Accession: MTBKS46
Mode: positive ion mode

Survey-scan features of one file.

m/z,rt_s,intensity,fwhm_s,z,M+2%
199.013,1396,3.2e5,22,-,-
154.990,1396,2.9e5,60,-,-
143.959,1396,2.9e5,35,-,-
141.983,1396,2.1e5,35,-,-
161.969,1396,1.7e5,25,-,-
182.984,1399,6.6e5,19,-,-
156.991,1399,4.1e5,63,-,-
218.044,1399,3.7e5,22,-,-
388.121,1399,3.2e5,100,-,-
202.996,1399,2.6e5,35,-,-
288.032,1402,3.3e5,53,-,-
241.884,1402,2.9e5,35,-,-
157.083,1402,2.7e5,35,-,-
203.081,1402,2.5e5,16,-,-
135.945,1402,2.4e5,47,-,-
203.971,1402,2.4e5,47,-,-
298.017,1402,2.2e5,129,-,-
149.956,1402,2.1e5,44,-,-
158.986,1402,1.7e5,25,-,-
229.444,1402,1.7e5,16,-,-
214.090,1406,4.4e5,60,-,-
170.033,1409,6.1e5,75,-,-
275.164,1409,3.2e5,66,-,-
174.021,1409,3.0e5,75,-,-
178.991,1409,2.5e5,16,-,-
284.911,1409,2.5e5,22,-,-
150.041,1409,1.7e5,41,-,-
219.019,1412,7.9e5,22,-,-
112.018,1412,2.9e5,82,-,-
160.985,1412,1.9e5,31,-,-
113.964,1415,4.4e5,13,-,-
155.003,1415,2.8e5,88,-,-
337.975,1415,2.4e5,75,-,-
229.097,1415,2.4e5,44,-,-
238.449,1415,2.4e5,31,-,-
110.020,1415,2.3e5,47,-,-
111.020,1418,5.2e5,25,-,-
186.058,1418,3.9e5,31,-,-
207.159,1418,3.4e5,72,-,-
135.102,1418,3.1e5,85,-,-
237.184,1418,2.4e5,31,-,-
216.028,1418,2.3e5,47,-,-
176.984,1418,2.0e5,72,-,-
134.987,1418,1.9e5,38,-,-
158.974,1421,2.9e5,47,-,-
187.082,1421,2.6e5,126,-,-
199.013,1421,2.4e5,35,-,-
241.884,1424,2.8e5,25,-,-
100.510,1424,2.8e5,348,-,-
203.971,1424,2.3e5,44,-,-
171.099,1424,2.0e5,60,-,-
238.050,1428,3.5e5,38,-,-
225.091,1428,2.8e5,53,-,-
200.000,1428,2.4e5,35,-,-
174.006,1428,2.2e5,28,-,-
234.019,1428,2.2e5,28,-,-
152.477,1428,2.1e5,41,-,-
145.954,1428,1.7e5,28,-,-
182.985,1431,7.0e5,22,-,-
111.020,1431,5.4e5,22,-,-
100.510,1431,5.2e5,38,-,-
186.981,1431,5.2e5,41,-,-
292.084,1431,2.9e5,44,-,-
169.045,1431,2.9e5,116,-,-
203.000,1431,2.5e5,56,-,-
175.977,1431,2.3e5,69,-,-
183.078,1431,2.3e5,53,-,-
167.530,1431,2.2e5,25,-,-
159.026,1431,1.9e5,22,-,-
157.083,1434,3.6e5,35,-,-
135.101,1434,2.6e5,82,-,-
203.081,1434,2.4e5,63,-,-
158.986,1434,1.8e5,122,-,-
144.958,1434,1.7e5,41,-,-
202.996,1437,1.8e5,25,-,-
214.090,1440,4.2e5,16,-,-
126.998,1440,2.3e5,35,-,-
115.964,1440,1.9e5,16,-,-
186.058,1443,3.5e5,16,-,-
197.014,1443,3.3e5,41,-,-
178.991,1443,2.9e5,50,-,-
139.988,1443,2.7e5,97,-,-
171.099,1443,2.1e5,44,-,-
108.517,1443,1.8e5,182,-,-
182.962,1443,1.7e5,38,-,-
156.991,1446,4.0e5,38,-,-
288.032,1446,3.6e5,35,-,-
149.519,1446,2.6e5,53,-,-
141.983,1446,1.9e5,60,-,-
113.060,1446,1.9e5,44,-,-
175.480,1446,1.6e5,25,-,-
420.091,1450,2.6e5,13,-,-
216.653,1450,2.2e5,56,-,-
172.956,1450,2.0e5,138,-,-
137.964,1450,1.5e5,47,-,-
177.034,1453,7.7e5,56,-,-
201.976,1453,7.1e5,75,-,-
241.884,1453,5.3e5,28,-,-
218.044,1453,5.3e5,56,-,-
225.091,1453,4.8e5,25,-,-
